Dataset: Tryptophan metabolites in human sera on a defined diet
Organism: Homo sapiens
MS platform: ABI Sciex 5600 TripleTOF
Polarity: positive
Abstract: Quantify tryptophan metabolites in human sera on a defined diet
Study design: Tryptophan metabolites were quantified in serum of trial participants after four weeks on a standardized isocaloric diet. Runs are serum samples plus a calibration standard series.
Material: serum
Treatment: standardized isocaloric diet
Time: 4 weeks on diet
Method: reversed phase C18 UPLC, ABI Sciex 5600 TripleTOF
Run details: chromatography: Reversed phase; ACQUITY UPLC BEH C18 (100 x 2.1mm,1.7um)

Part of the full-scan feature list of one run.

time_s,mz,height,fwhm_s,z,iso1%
221,166.070,4.7e1,16,-,-
221,227.166,4.4e1,32,-,-
223,166.104,3.2e2,9,-,-
223,234.009,2.3e2,12,-,-
223,165.073,1.3e2,14,-,-
223,225.983,1.2e2,14,-,-
223,156.118,1.2e2,23,-,-
223,195.097,9.7e1,14,-,-
223,148.948,8.5e1,18,-,-
223,187.979,6.7e1,55,-,-
223,174.130,5.7e1,23,-,-
223,181.952,5.5e1,18,-,-
223,157.115,5.1e1,18,-,-
226,132.114,1.8e2,21,-,-
226,182.099,1.5e2,16,-,-
226,258.917,1.4e2,37,-,-
226,107.058,1.1e2,14,-,-
226,288.935,9.0e1,16,-,-
226,241.914,8.7e1,18,-,-
226,221.142,8.4e1,12,-,-
226,151.127,8.0e1,30,-,-
226,141.082,7.4e1,39,-,-
226,239.267,6.6e1,18,-,-
226,135.057,6.6e1,51,-,-
226,175.132,6.2e1,14,-,-
226,184.905,5.5e1,37,-,-
228,168.120,8.8e1,18,-,-
228,116.937,4.0e1,18,-,-
230,239.117,8.9e2,11,-,-
230,135.093,3.9e2,14,-,-
230,163.092,3.9e2,14,-,-
230,125.108,1.3e2,18,-,-
230,465.504,7.3e1,11,-,-
230,200.093,5.7e1,14,-,-
230,131.963,4.3e1,32,-,-
232,213.135,3.7e2,9,-,-
232,230.975,7.7e1,23,-,-
235,64.002,1.5e2,23,-,-
235,132.976,8.1e1,34,-,-
235,196.123,5.5e1,11,-,-
